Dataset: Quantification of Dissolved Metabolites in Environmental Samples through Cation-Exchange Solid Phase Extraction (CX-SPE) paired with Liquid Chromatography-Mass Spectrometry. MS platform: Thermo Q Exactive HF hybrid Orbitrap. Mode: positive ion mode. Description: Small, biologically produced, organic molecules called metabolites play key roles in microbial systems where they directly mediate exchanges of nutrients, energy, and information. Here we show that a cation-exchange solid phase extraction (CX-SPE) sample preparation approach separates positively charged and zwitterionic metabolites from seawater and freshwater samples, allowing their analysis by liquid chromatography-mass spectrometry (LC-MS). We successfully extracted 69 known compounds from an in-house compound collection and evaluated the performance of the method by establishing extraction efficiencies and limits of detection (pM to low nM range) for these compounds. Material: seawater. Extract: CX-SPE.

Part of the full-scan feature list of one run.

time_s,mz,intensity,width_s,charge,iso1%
136,281.150,6.6e4,9,-,-
136,153.066,6.5e4,8,-,-
136,251.139,6.5e4,9,-,-
136,236.092,6.4e4,4,-,-
136,205.097,6.4e4,4,-,-
136,265.118,6.2e4,8,-,-
136,294.134,6.1e4,13,-,-
136,456.147,6.1e4,5,-,-
136,263.139,6.0e4,16,-,-
136,228.160,6.0e4,9,-,-
136,86.097,5.8e4,8,-,-
136,280.155,5.8e4,17,-,-
136,282.170,5.8e4,8,-,-
136,171.102,5.7e4,4,-,-
136,221.129,5.7e4,8,-,-
136,221.092,5.7e4,7,-,-
136,128.071,5.5e4,31,-,-
136,191.082,5.5e4,12,-,-
136,244.154,5.3e4,24,-,-
136,185.129,5.3e4,22,-,-
136,173.071,5.2e4,22,-,-
136,108.081,5.1e4,29,-,-
136,161.071,4.9e4,8,-,-
136,202.108,4.9e4,8,-,-
136,279.134,4.7e4,8,-,-
136,293.150,4.7e4,7,-,-
136,284.149,4.6e4,15,-,-
136,195.076,4.6e4,10,-,-
136,204.123,4.5e4,8,-,-
136,299.160,4.5e4,18,-,-
136,255.134,4.3e4,9,-,-
136,258.134,4.3e4,8,-,-
136,149.071,4.2e4,9,-,-
136,121.101,4.2e4,5,-,-
136,197.092,4.0e4,7,-,-
136,107.050,3.9e4,29,-,-
136,219.113,3.9e4,10,-,-
136,135.081,3.8e4,10,-,-
136,243.134,3.6e4,11,-,-
136,322.165,3.4e4,9,-,-
137,140.082,1.2e5,7,-,-
137,163.098,1.1e5,5,-,-
137,82.066,1.1e5,6,-,-
137,122.072,1.0e5,5,-,-
137,190.050,9.4e4,15,-,-
137,189.124,9.1e4,6,-,-
137,142.098,9.0e4,8,-,-
137,192.096,8.1e4,7,-,-
137,149.082,6.9e4,16,-,-
137,155.082,6.8e4,18,-,-
137,154.098,6.4e4,7,-,-
137,247.166,6.1e4,5,-,-
137,315.191,5.9e4,6,-,-
137,190.108,5.8e4,22,-,-
137,145.097,5.5e4,15,-,-
137,150.103,5.4e4,5,-,-
137,232.119,5.3e4,29,-,-
137,359.243,4.5e4,7,-,-
137,246.134,4.1e4,16,-,-
137,189.114,3.9e4,22,-,-
137,298.186,3.7e4,6,-,-
137,244.118,3.5e4,16,-,-
138,394.189,8.4e4,6,-,-
138,315.301,4.4e4,13,-,-
138,245.113,3.7e4,15,-,-
139,233.186,1.1e5,4,-,-
139,336.147,9.5e4,13,-,-
139,198.124,7.5e4,25,-,-
139,229.118,6.0e4,32,-,-
139,126.078,4.6e4,21,-,-
139,613.246,3.7e4,32,-,-
139,330.264,3.6e4,6,-,-
140,656.253,1.1e5,15,-,-
140,212.033,1.0e5,35,-,-
140,422.184,9.9e4,17,-,-
140,505.221,7.6e4,16,-,-
140,329.280,4.3e4,27,-,-
140,97.992,3.0e4,11,-,-
140,251.223,2.6e4,33,-,-
140,227.290,2.5e4,6,-,-
140,141.114,2.4e4,11,-,-
141,420.121,1.1e5,35,-,-
141,339.621,9.4e4,28,-,-
141,506.206,6.2e4,10,-,-
141,280.121,4.5e4,35,-,-
141,396.169,4.2e4,35,-,-
141,252.049,3.5e4,24,-,-
141,139.018,3.2e4,26,-,-
141,391.190,2.8e4,26,-,-
141,261.160,2.7e4,23,-,-
141,579.688,2.4e4,6,-,-
141,253.119,2.1e4,7,-,-
141,358.234,2.1e4,7,-,-
141,173.060,1.8e4,7,-,-
141,578.275,6.1e4,27,-,-
141,438.179,5.7e4,11,-,-
141,230.248,5.3e4,179,-,-
141,382.201,4.7e4,22,-,-
141,461.139,4.3e4,16,-,-
141,474.144,3.9e4,21,-,-
141,252.138,3.7e4,21,-,-
141,410.184,3.6e4,24,-,-
141,131.163,3.2e4,45,-,-
141,164.107,2.2e4,13,-,-
141,317.171,1.8e4,7,-,-
142,195.088,3.0e4,202,-,-
142,126.075,2.3e4,7,-,-
142,73.065,2.2e4,15,-,-
143,62.061,1.4e5,350,-,-
143,68.050,3.6e4,58,-,-
143,229.199,2.3e4,7,-,-
144,447.160,5.1e4,24,-,-
144,211.293,3.5e4,24,-,-
144,467.147,3.0e4,28,-,-
144,121.040,2.9e4,7,-,-
144,407.050,2.8e4,21,-,-
144,657.256,2.6e4,17,-,-
145,91.095,3.5e4,53,-,-
145,105.074,2.4e4,25,-,-
146,105.045,1.1e5,35,-,-
146,272.144,7.4e4,33,-,-
146,172.153,3.6e4,219,-,-
146,524.216,3.0e4,16,-,-
146,258.170,2.9e4,25,-,-
146,112.062,2.4e4,6,-,-
146,131.082,2.2e4,40,-,-
147,399.347,2.8e4,44,-,-
147,340.123,2.6e4,16,-,-
147,134.097,2.3e4,13,-,-
147,344.228,1.6e4,5,-,-
148,173.079,1.0e5,27,-,-
148,176.071,2.0e4,16,-,-
148,113.084,1.9e4,22,-,-
149,286.118,4.7e4,19,-,-
149,236.081,2.9e4,46,-,-
149,385.197,2.2e4,13,-,-
149,144.928,2.1e4,8,-,-
149,179.126,2.0e4,11,-,-
149,157.134,1.9e4,17,-,-
150,140.118,3.8e4,31,-,-
150,445.667,2.5e4,14,-,-
150,213.976,2.4e4,5,-,-
150,67.030,1.8e4,14,-,-
151,61.062,2.2e4,26,-,-
151,163.087,2.1e4,13,-,-
152,139.988,4.3e4,21,-,-
152,89.060,2.3e4,4,-,-
152,288.144,1.8e4,10,-,-
154,288.207,1.8e4,11,-,-
155,158.081,5.2e4,46,-,-
155,85.040,2.5e4,8,-,-
155,403.234,2.1e4,5,-,-
155,141.114,2.0e4,18,-,-
155,178.086,2.0e4,14,-,-
156,105.045,1.1e5,10,-,-
156,84.045,2.6e4,68,-,-
156,227.284,2.2e4,18,-,-
156,240.123,1.9e4,11,-,-
157,383.134,3.5e4,23,-,-
157,294.033,3.4e4,24,-,-
157,216.095,2.4e4,18,-,-
157,102.055,2.2e4,21,-,-
157,244.118,2.0e4,14,-,-
157,119.086,1.9e4,9,-,-
158,292.036,8.8e4,33,-,-
158,503.124,5.8e4,30,-,-
158,256.059,5.4e4,34,-,-
158,156.077,5.2e4,49,-,-
158,203.184,4.3e4,19,-,-
158,88.051,3.1e4,32,-,-
158,411.260,2.3e4,28,-,-
158,358.163,2.3e4,17,-,-
158,331.202,2.2e4,21,-,-
158,416.021,2.2e4,8,-,-
158,243.134,2.0e4,10,-,-
158,277.155,1.9e4,8,-,-
158,506.039,1.8e4,10,-,-
159,164.107,2.3e4,9,-,-
159,130.061,2.1e4,6,-,-
159,505.121,2.0e4,23,-,-
159,156.065,1.8e4,9,-,-
160,62.982,1.3e5,51,-,-
160,166.975,5.7e4,45,-,-
160,178.986,2.2e4,63,-,-
160,138.969,1.8e4,16,-,-
161,188.071,2.4e4,24,-,-
163,78.956,2.0e4,12,-,-
163,302.138,2.0e4,6,-,-
163,136.971,1.8e4,11,-,-
163,88.022,1.7e4,9,-,-
165,146.060,1.3e5,21,-,-
166,144.928,3.0e4,13,-,-
166,167.118,2.1e4,7,-,-
166,397.398,1.9e4,15,-,-
166,134.097,1.8e4,8,-,-
166,318.300,1.7e4,5,-,-
167,289.249,2.6e4,11,-,-
167,225.123,2.5e4,12,-,-
167,484.058,2.4e4,27,-,-
167,261.160,2.2e4,8,-,-
167,198.186,2.1e4,41,-,-
167,91.042,2.0e4,11,-,-
167,288.144,2.0e4,9,-,-
168,310.045,1.1e5,171,-,-
168,158.097,2.6e4,83,-,-
168,148.112,2.5e4,31,-,-
168,540.535,2.4e4,42,-,-
168,187.050,2.2e4,25,-,-
168,294.134,1.8e4,8,-,-
168,111.081,1.8e4,9,-,-
168,182.190,1.7e4,6,-,-
169,123.055,5.8e4,26,-,-
169,608.120,5.2e4,14,-,-
169,407.050,2.6e4,9,-,-
169,114.055,2.5e4,26,-,-
169,184.097,2.0e4,10,-,-
169,208.170,1.9e4,24,-,-
169,207.124,1.9e4,18,-,-
170,410.374,2.0e4,9,-,-
170,73.065,1.7e4,9,-,-
171,182.118,2.4e4,9,-,-
173,149.014,6.2e4,19,-,-
173,250.941,5.8e4,8,-,-
173,126.055,5.3e4,12,-,-
173,252.940,4.8e4,8,-,-
173,151.012,3.4e4,14,-,-
173,254.160,2.3e4,22,-,-
173,101.108,2.2e4,25,-,-
173,147.055,1.2e5,32,-,-
173,370.963,1.1e5,16,-,-
173,355.934,9.6e4,12,-,-
173,164.007,9.3e4,19,-,-
173,233.915,8.6e4,8,-,-
173,235.913,7.0e4,8,-,-
173,492.033,6.4e4,6,-,-
173,338.989,5.9e4,6,-,-
173,496.989,5.8e4,4,-,-
173,399.972,5.6e4,15,-,-
173,372.961,5.5e4,16,-,-
173,586.138,5.2e4,12,-,-
173,398.994,5.1e4,16,-,-
173,226.971,4.9e4,10,-,-
173,416.021,4.9e4,14,-,-
173,358.234,3.5e4,39,-,-
173,207.926,3.5e4,10,-,-
173,629.215,3.4e4,5,-,-
173,590.064,3.2e4,14,-,-
173,209.102,3.0e4,18,-,-
173,103.956,2.8e4,10,-,-
173,259.084,2.7e4,6,-,-
173,680.995,2.7e4,15,-,-
173,464.993,2.6e4,11,-,-
173,371.229,2.6e4,81,-,-
173,559.987,2.4e4,8,-,-
173,533.350,2.3e4,5,-,-
173,418.018,2.3e4,19,-,-
173,466.991,2.3e4,7,-,-
173,150.055,2.2e4,10,-,-
173,168.065,1.9e4,39,-,-
173,240.123,1.9e4,6,-,-
174,232.096,1.4e5,8,-,-
174,397.974,1.3e5,19,-,-
174,334.033,1.1e5,7,-,-
174,458.025,8.2e4,17,-,-
174,357.967,4.3e4,11,-,-
174,443.032,3.9e4,17,-,-
174,298.176,3.2e4,115,-,-
174,348.899,3.1e4,8,-,-
174,343.944,2.9e4,5,-,-
174,512.504,2.8e4,68,-,-
174,400.992,2.5e4,8,-,-
174,550.076,2.4e4,5,-,-
174,421.233,2.3e4,54,-,-
174,216.124,2.3e4,10,-,-
174,164.107,2.2e4,19,-,-
174,227.278,2.1e4,8,-,-
174,277.155,2.1e4,8,-,-
174,228.159,1.9e4,9,-,-
174,663.453,1.9e4,7,-,-
175,272.102,5.1e4,8,-,-
175,179.035,4.0e4,52,-,-
175,384.978,3.7e4,14,-,-
175,520.355,3.5e4,7,-,-
175,375.051,2.6e4,6,-,-
175,452.322,2.2e4,10,-,-
175,229.199,2.1e4,27,-,-
175,139.098,2.1e4,23,-,-
176,269.035,1.4e5,178,-,-
176,324.077,6.1e4,195,-,-
176,381.238,3.6e4,32,-,-
176,198.149,2.5e4,14,-,-
176,160.006,2.3e4,13,-,-
176,189.020,2.3e4,19,-,-
176,591.403,2.2e4,10,-,-
176,167.118,2.1e4,12,-,-
176,202.108,2.1e4,12,-,-
176,181.033,2.0e4,18,-,-
176,344.228,1.9e4,18,-,-
176,161.096,1.8e4,27,-,-
177,397.032,1.1e5,13,-,-
177,132.056,2.2e4,17,-,-
177,297.192,2.2e4,9,-,-
177,119.061,2.1e4,16,-,-
178,167.093,3.4e4,47,-,-
178,771.076,2.1e4,8,-,-
178,115.051,2.0e4,25,-,-
178,308.197,2.0e4,6,-,-
178,280.170,1.8e4,20,-,-
178,244.264,1.7e4,9,-,-
179,680.480,2.7e4,23,-,-
179,246.134,2.5e4,5,-,-
179,194.129,2.1e4,15,-,-
179,382.201,2.0e4,4,-,-
179,138.969,1.8e4,11,-,-
180,105.045,1.2e5,26,-,-
180,104.037,7.8e4,450,-,-
180,110.080,2.3e4,17,-,-
181,131.090,2.7e4,31,-,-
182,398.125,3.2e4,83,-,-
182,136.971,1.7e4,7,-,-
182,352.321,1.7e4,13,-,-
183,318.301,2.0e4,7,-,-
183,190.098,1.8e4,14,-,-
183,159.113,1.6e4,7,-,-
184,211.294,2.8e4,44,-,-
184,101.108,2.8e4,23,-,-
184,100.087,2.7e4,36,-,-
184,302.138,2.1e4,7,-,-
184,226.211,1.9e4,16,-,-
184,105.074,1.8e4,8,-,-
184,484.057,1.8e4,6,-,-
185,371.092,3.2e4,54,-,-
185,227.274,2.0e4,9,-,-
185,188.071,1.9e4,13,-,-
185,86.097,1.7e4,7,-,-
186,148.097,5.5e4,22,-,-
186,238.097,4.3e4,7,-,-
186,302.223,2.6e4,18,-,-
186,259.165,2.0e4,17,-,-
186,189.124,2.0e4,8,-,-
187,120.056,6.7e4,14,-,-
187,141.139,4.1e4,93,-,-
187,106.066,2.7e4,11,-,-
187,112.062,2.4e4,18,-,-
187,371.327,2.0e4,9,-,-
188,246.134,2.2e4,15,-,-
188,141.113,1.9e4,12,-,-
188,101.079,1.9e4,10,-,-
188,227.183,2.1e4,19,-,-
189,131.075,5.8e4,15,-,-
189,251.055,2.6e4,11,-,-
189,288.207,2.5e4,39,-,-
189,484.058,2.5e4,42,-,-
189,153.077,2.4e4,18,-,-
189,218.211,2.2e4,14,-,-
189,95.050,2.1e4,11,-,-
189,211.144,2.0e4,8,-,-
189,185.129,1.7e4,14,-,-
190,175.039,8.1e4,14,-,-
190,216.066,2.3e4,17,-,-
190,73.085,1.7e4,7,-,-
191,126.078,3.7e4,42,-,-
191,252.138,2.6e4,48,-,-
191,174.055,2.6e4,12,-,-
191,108.056,2.4e4,44,-,-
191,211.108,2.3e4,19,-,-
191,168.102,2.1e4,7,-,-
191,366.211,1.9e4,9,-,-
191,108.045,1.9e4,12,-,-
191,114.055,1.8e4,5,-,-
192,209.129,2.6e4,28,-,-
192,247.166,2.6e4,22,-,-
192,162.055,2.4e4,31,-,-
192,505.120,2.3e4,22,-,-
192,289.249,2.3e4,19,-,-
192,227.270,2.3e4,13,-,-
192,157.170,1.9e4,5,-,-
193,288.144,1.9e4,23,-,-
193,344.228,1.8e4,13,-,-
194,148.112,2.6e4,28,-,-
194,183.113,2.4e4,30,-,-
194,167.118,1.8e4,9,-,-
195,461.139,2.5e4,38,-,-
195,399.347,2.4e4,22,-,-
195,286.213,1.9e4,12,-,-
195,234.185,1.9e4,5,-,-
196,156.066,4.3e4,16,-,-
196,532.439,2.8e4,77,-,-
196,109.102,2.4e4,23,-,-
196,406.057,2.0e4,16,-,-
197,164.107,2.5e4,35,-,-
197,216.095,2.2e4,15,-,-
197,140.034,2.0e4,5,-,-
198,132.056,2.0e4,21,-,-
198,204.124,1.9e4,6,-,-
199,189.124,2.0e4,9,-,-
200,177.113,1.9e4,24,-,-
200,240.123,1.8e4,10,-,-
201,217.107,2.0e4,23,-,-
201,202.108,2.0e4,13,-,-
